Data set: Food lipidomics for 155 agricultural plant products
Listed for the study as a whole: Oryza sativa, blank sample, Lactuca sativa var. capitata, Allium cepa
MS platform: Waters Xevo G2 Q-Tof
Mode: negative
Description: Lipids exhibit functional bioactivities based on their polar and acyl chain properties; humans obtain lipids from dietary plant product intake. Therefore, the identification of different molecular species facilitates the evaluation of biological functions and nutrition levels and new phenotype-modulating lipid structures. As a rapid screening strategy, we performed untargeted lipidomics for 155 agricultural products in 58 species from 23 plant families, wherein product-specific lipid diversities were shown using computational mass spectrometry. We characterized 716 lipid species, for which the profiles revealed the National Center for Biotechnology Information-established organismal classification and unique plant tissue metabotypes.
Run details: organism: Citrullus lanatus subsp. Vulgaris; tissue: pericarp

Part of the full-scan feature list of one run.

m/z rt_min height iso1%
693.457 7.26 1.7e2 -
672.461 7.26 1.9e2 -
320.719 7.27 4.6e2 -
142.882 7.27 2.2e2 -
245.892 7.28 2.4e2 -
123.054 7.28 1.9e2 -
257.815 7.28 4.2e2 -
146.967 7.29 2.7e2 -
937.530 7.29 1.7e2 -
1448.956 7.31 1.7e2 -
299.202 7.31 3.9e2 -
142.886 7.31 1.9e2 -
1445.930 7.31 1.9e2 -
116.927 7.31 1.8e2 -
322.713 7.32 5.6e2 -
299.207 7.32 3.1e2 -
1450.005 7.32 3.2e2 -
139.006 7.32 2.6e2 -
255.826 7.32 2.5e2 -
137.011 7.32 1.9e2 -
133.041 7.32 1.8e2 -
144.878 7.32 3.6e2 -
243.895 7.32 2.5e2 -
146.964 7.32 2.3e2 -
671.454 7.33 3.5e2 -
669.450 7.33 3.0e2 -
136.050 7.33 1.7e2 -
255.820 7.33 2.2e2 -
107.023 7.33 1.8e2 -
324.722 7.34 3.5e2 -
695.469 7.35 3.0e2 -
430.625 7.35 1.8e2 -
120.057 7.35 1.7e2 -
299.200 7.36 4.9e2 -
588.484 7.36 3.4e2 -
255.825 7.36 2.4e2 -
106.039 7.37 4.8e2 -
124.052 7.37 3.9e2 -
257.822 7.37 2.3e2 -
201.803 7.37 1.8e2 -
693.450 7.37 2.9e2 -
1449.972 7.37 2.8e2 -
219.844 7.38 3.8e2 -
101.934 7.38 2.2e2 -
133.045 7.39 1.9e2 -
257.818 7.39 1.9e2 -
162.839 7.39 2.5e2 -
144.882 7.40 5.3e2 -
110.042 7.40 2.1e2 -
694.450 7.40 2.1e2 -
123.058 7.40 1.9e2 -
136.051 7.41 2.2e2 -
695.470 7.41 1.9e2 -
509.520 7.41 3.8e2 -
669.440 7.41 3.6e2 -
221.842 7.42 5.1e2 -
322.715 7.42 2.0e2 -
693.447 7.42 4.5e2 -
219.849 7.43 4.5e2 -
199.808 7.43 3.5e2 -
134.036 7.43 1.9e2 -
255.825 7.43 2.0e2 -
109.046 7.43 4.1e2 -
243.896 7.43 1.9e2 -
941.742 7.44 2.6e2 -
324.710 7.44 2.7e2 -
130.042 7.44 1.7e2 -
868.606 7.45 3.6e2 -
138.018 7.45 1.9e2 -
669.449 7.46 3.8e2 -
221.845 7.46 3.1e2 -
255.819 7.46 2.2e2 -
146.964 7.46 2.8e2 -
243.901 7.46 2.0e2 -
299.203 7.47 5.6e2 -
139.009 7.47 2.2e2 -
1286.956 7.47 1.8e2 -
130.042 7.47 1.9e2 -
121.041 7.48 2.5e2 -
199.805 7.48 4.5e2 -
221.840 7.48 3.8e2 -
124.051 7.48 2.2e2 -
123.057 7.48 2.0e2 -
322.714 7.49 3.1e2 -
870.627 7.49 2.0e2 -
106.041 7.49 2.4e2 -
137.008 7.49 2.1e2 -
159.972 7.50 3.1e2 -
257.818 7.51 3.0e2 -
137.035 7.51 2.4e2 -
142.882 7.51 3.7e2 -
937.550 7.51 1.9e2 -
671.460 7.52 4.2e2 -
138.022 7.52 1.7e2 -
157.049 7.52 2.0e2 -
181.937 7.53 2.4e2 -
180.860 7.53 1.8e2 -
324.716 7.54 1.7e2 -
137.009 7.54 3.1e2 -
933.721 7.54 3.0e2 -
134.890 7.54 2.8e2 -
299.199 7.55 3.7e2 34
219.843 7.55 6.1e2 -
144.883 7.56 4.8e2 -
322.713 7.56 2.9e2 -
136.054 7.56 2.5e2 -
101.935 7.57 5.3e2 -
130.044 7.57 2.4e2 -
121.039 7.57 2.1e2 -
134.038 7.57 1.9e2 -
669.441 7.57 3.8e2 -
934.731 7.57 2.0e2 -
257.822 7.57 1.9e2 -
756.443 7.58 2.8e2 -
146.969 7.59 3.8e2 -
243.902 7.59 3.2e2 -
695.455 7.60 5.6e2 -
937.536 7.60 2.3e2 -
172.056 7.60 1.8e2 -
219.844 7.61 3.7e2 -
123.055 7.61 2.5e2 -
146.874 7.61 2.4e2 -
121.043 7.62 1.7e2 -
671.468 7.62 3.3e2 -
699.486 7.62 1.8e2 -
521.536 7.63 2.3e2 -
522.542 7.63 1.8e2 -
171.103 7.64 1.9e2 -
148.054 7.64 2.4e2 -
189.862 7.64 2.3e2 -
320.717 7.64 4.1e2 -
221.845 7.65 3.0e2 -
430.628 7.65 2.0e2 -
124.056 7.65 1.7e2 -
146.966 7.65 3.0e2 -
156.897 7.65 2.3e2 -
182.839 7.65 1.9e2 -
693.449 7.65 1.7e2 -
1287.970 7.66 3.0e2 -
134.035 7.66 2.5e2 -
107.021 7.66 2.1e2 -
199.805 7.66 4.1e2 -
144.880 7.66 2.4e2 -
181.939 7.66 2.6e2 -
136.052 7.67 2.5e2 -
160.891 7.67 2.8e2 -
127.052 7.67 2.1e2 -
695.456 7.68 2.0e2 -
672.470 7.68 1.9e2 -
107.025 7.68 1.7e2 -
243.900 7.69 2.7e2 -
1288.935 7.69 2.0e2 -
938.531 7.69 1.7e2 -
219.847 7.69 4.8e2 -
124.053 7.69 2.4e2 -
320.715 7.70 3.8e2 -
136.053 7.70 2.4e2 -
144.884 7.70 4.1e2 -
322.718 7.71 2.5e2 -
221.843 7.71 2.3e2 -
134.038 7.72 2.2e2 -
1115.883 7.72 1.8e2 -
257.826 7.72 1.7e2 -
162.842 7.72 1.8e2 -
255.821 7.73 4.8e2 -
693.450 7.73 3.3e2 -
781.678 7.73 3.1e2 -
101.934 7.73 2.0e2 -
146.970 7.74 3.2e2 -
695.456 7.74 4.2e2 -
136.047 7.75 3.0e2 -
257.818 7.75 2.3e2 -
121.036 7.75 2.3e2 -
322.712 7.75 1.8e2 -
320.714 7.76 2.9e2 -
146.961 7.76 2.2e2 -
195.812 7.76 5.9e2 -
671.465 7.78 3.1e2 -
124.053 7.78 2.9e2 -
134.036 7.79 2.8e2 -
322.716 7.79 3.5e2 -
695.464 7.79 2.8e2 -
157.934 7.79 2.2e2 -
691.432 7.79 2.1e2 -
130.040 7.79 1.8e2 -
146.965 7.80 2.4e2 -
255.821 7.80 2.3e2 -
221.841 7.81 3.2e2 -
324.712 7.81 2.7e2 -
734.452 7.81 2.9e2 -
257.819 7.82 4.6e2 -
199.809 7.82 2.8e2 -
615.495 7.83 4.0e2 -
937.521 7.83 3.0e2 -
243.900 7.83 2.7e2 -
121.039 7.83 2.2e2 -
199.803 7.84 4.4e2 -
168.985 7.84 2.9e2 -
219.845 7.84 4.5e2 -
255.821 7.84 2.2e2 -
1265.949 7.85 2.6e2 -
320.718 7.85 2.2e2 -
134.035 7.85 3.3e2 -
136.052 7.85 2.3e2 -
137.005 7.85 2.2e2 -
137.036 7.85 1.8e2 -
107.025 7.85 1.7e2 -
969.782 7.86 2.9e2 -
751.640 7.86 2.8e2 -
616.492 7.86 1.7e2 -
671.462 7.86 2.6e2 -
123.056 7.86 3.0e2 -
138.019 7.86 2.2e2 -
1265.991 7.86 1.8e2 -
1264.958 7.87 3.5e2 -
124.051 7.87 2.5e2 -
320.715 7.87 2.3e2 -
160.894 7.87 2.1e2 -
695.469 7.88 2.7e2 -
1289.976 7.88 1.8e2 -
130.036 7.88 3.7e2 -
970.785 7.88 3.5e2 -
146.962 7.88 3.5e2 -
162.844 7.88 1.8e2 -
148.051 7.89 2.1e2 -
101.933 7.89 1.6e2 -
199.803 7.90 4.6e2 -
226.900 7.90 1.8e2 -
671.474 7.90 2.6e2 -
751.630 7.90 2.2e2 -
127.050 7.90 1.9e2 -
216.882 7.90 1.8e2 -
139.009 7.91 2.8e2 -
344.187 7.91 2.0e2 -
142.884 7.91 3.4e2 -
693.447 7.92 4.0e2 -
144.881 7.92 3.5e2 -
124.053 7.92 2.9e2 -
870.611 7.92 2.1e2 -
133.041 7.93 1.8e2 -
134.037 7.94 1.7e2 -
322.714 7.94 3.8e2 -
122.035 7.94 2.1e2 -
320.714 7.94 2.5e2 -
432.621 7.94 2.0e2 -
669.449 7.95 4.6e2 -
257.818 7.95 2.3e2 -
137.031 7.95 1.7e2 -
106.041 7.95 1.8e2 -
219.846 7.96 4.9e2 -
119.945 7.97 1.8e2 -
199.806 7.98 4.4e2 -
146.879 7.98 1.9e2 -
672.460 7.98 1.8e2 -
319.228 7.99 3.3e2 -
430.643 7.99 2.1e2 -
671.471 7.99 4.1e2 -
182.838 7.99 1.8e2 -
971.792 7.99 5.9e2 -
107.025 8.00 2.2e2 -
693.452 8.00 3.8e2 -
972.808 8.01 4.5e2 -
299.199 8.01 3.5e2 -
144.881 8.01 4.7e2 -
697.468 8.01 1.8e2 -
130.037 8.02 1.7e2 -
134.037 8.02 2.7e2 -
121.039 8.02 2.1e2 -
136.053 8.03 3.4e2 -
243.899 8.03 3.0e2 -
671.464 8.03 3.9e2 -
324.714 8.04 3.4e2 -
123.061 8.04 2.5e2 -
137.035 8.04 2.4e2 -
1267.979 8.05 2.7e2 -
148.048 8.05 3.8e2 -
695.455 8.05 2.6e2 -
177.864 8.05 2.0e2 -
199.804 8.06 3.2e2 -
693.453 8.06 3.7e2 -
937.556 8.06 2.0e2 -
199.809 8.07 3.7e2 -
1265.976 8.08 6.2e2 -
139.009 8.08 1.7e2 -
106.038 8.09 3.2e2 -
288.752 8.09 2.9e2 -
125.032 8.09 2.6e2 -
142.882 8.10 3.2e2 -
697.484 8.10 2.7e2 -
123.057 8.10 2.6e2 -
107.026 8.10 2.0e2 -
705.675 8.10 2.2e2 -
136.044 8.10 1.6e2 -
322.715 8.11 3.1e2 -
148.050 8.11 2.7e2 -
261.886 8.11 3.1e2 -
286.760 8.11 2.2e2 -
134.036 8.13 2.3e2 -
255.821 8.13 2.2e2 -
137.035 8.13 1.8e2 -
199.805 8.13 4.2e2 -
136.050 8.14 4.0e2 -
669.449 8.14 4.3e2 -
299.202 8.15 6.2e2 -
1268.981 8.15 2.2e2 -
121.040 8.15 2.1e2 -
1267.958 8.15 3.4e2 -
671.468 8.15 2.6e2 -
201.958 8.16 2.2e2 -
113.004 8.16 2.0e2 -
127.051 8.16 2.5e2 -
937.536 8.16 1.7e2 -
695.467 8.18 3.5e2 -
428.630 8.18 2.8e2 -
148.050 8.18 2.2e2 -
182.838 8.18 1.7e2 -
159.978 8.19 2.5e2 -
164.836 8.19 2.3e2 -
137.009 8.19 2.1e2 -
195.806 8.20 4.5e2 -
119.027 8.20 2.1e2 -
187.944 8.20 2.0e2 -
162.836 8.20 1.9e2 -
322.711 8.20 4.4e2 -
257.819 8.20 2.4e2 -
324.720 8.21 2.0e2 -
106.043 8.21 2.0e2 -
300.205 8.21 1.8e2 -
146.966 8.21 5.5e2 -
110.039 8.21 2.5e2 -
299.202 8.22 5.4e2 -
121.038 8.23 2.1e2 -
695.459 8.23 2.1e2 -
101.934 8.23 2.6e2 -
199.804 8.24 5.8e2 -
243.903 8.24 2.7e2 -
221.841 8.25 4.0e2 -
106.040 8.26 1.8e2 -
123.058 8.26 2.0e2 -
134.035 8.26 1.7e2 -
672.474 8.26 2.1e2 -
148.049 8.27 2.2e2 -
195.810 8.27 6.0e2 -
139.053 8.27 1.7e2 -
669.456 8.28 3.6e2 -
693.453 8.28 2.8e2 -
322.713 8.28 3.5e2 -
142.882 8.29 3.6e2 -
320.715 8.29 3.1e2 -
169.876 8.29 2.4e2 -
199.803 8.29 3.2e2 -
1267.999 8.30 2.4e2 -
109.040 8.31 6.3e2 -
144.883 8.31 4.8e2 -
669.443 8.31 2.4e2 -
146.964 8.31 3.9e2 -
148.055 8.31 2.1e2 -
937.546 8.31 1.6e2 -
124.053 8.31 4.4e2 -
187.943 8.31 1.8e2 -
159.974 8.32 2.4e2 -
299.202 8.33 4.7e2 -
255.821 8.33 2.1e2 -
181.933 8.33 2.0e2 -
121.041 8.33 1.7e2 -
320.713 8.33 5.2e2 -
144.881 8.33 4.3e2 -
691.441 8.33 2.4e2 -
1267.965 8.34 2.3e2 -
123.057 8.34 3.2e2 -
221.839 8.34 2.6e2 -
195.812 8.35 5.9e2 -
257.821 8.35 2.0e2 -
148.049 8.35 2.0e2 -
142.881 8.35 3.4e2 -
695.457 8.35 2.4e2 -
671.463 8.36 6.2e2 -
127.050 8.36 2.3e2 -
146.967 8.37 4.0e2 -
136.052 8.37 2.9e2 -
245.896 8.37 2.0e2 -
199.803 8.37 2.3e2 -
324.713 8.38 3.4e2 -
106.042 8.38 2.8e2 -
670.453 8.39 2.4e2 -
123.051 8.39 2.0e2 -
195.815 8.40 5.8e2 -
180.858 8.40 3.1e2 -
181.936 8.40 2.0e2 -
430.627 8.41 1.7e2 -
322.714 8.41 4.9e2 -
144.878 8.41 2.3e2 -
130.041 8.41 1.8e2 -
320.714 8.41 6.0e2 -
187.937 8.41 3.7e2 -
485.276 8.41 2.3e2 -
164.842 8.42 2.1e2 -
697.476 8.42 1.9e2 -
125.035 8.42 1.8e2 -
195.811 8.43 5.8e2 -
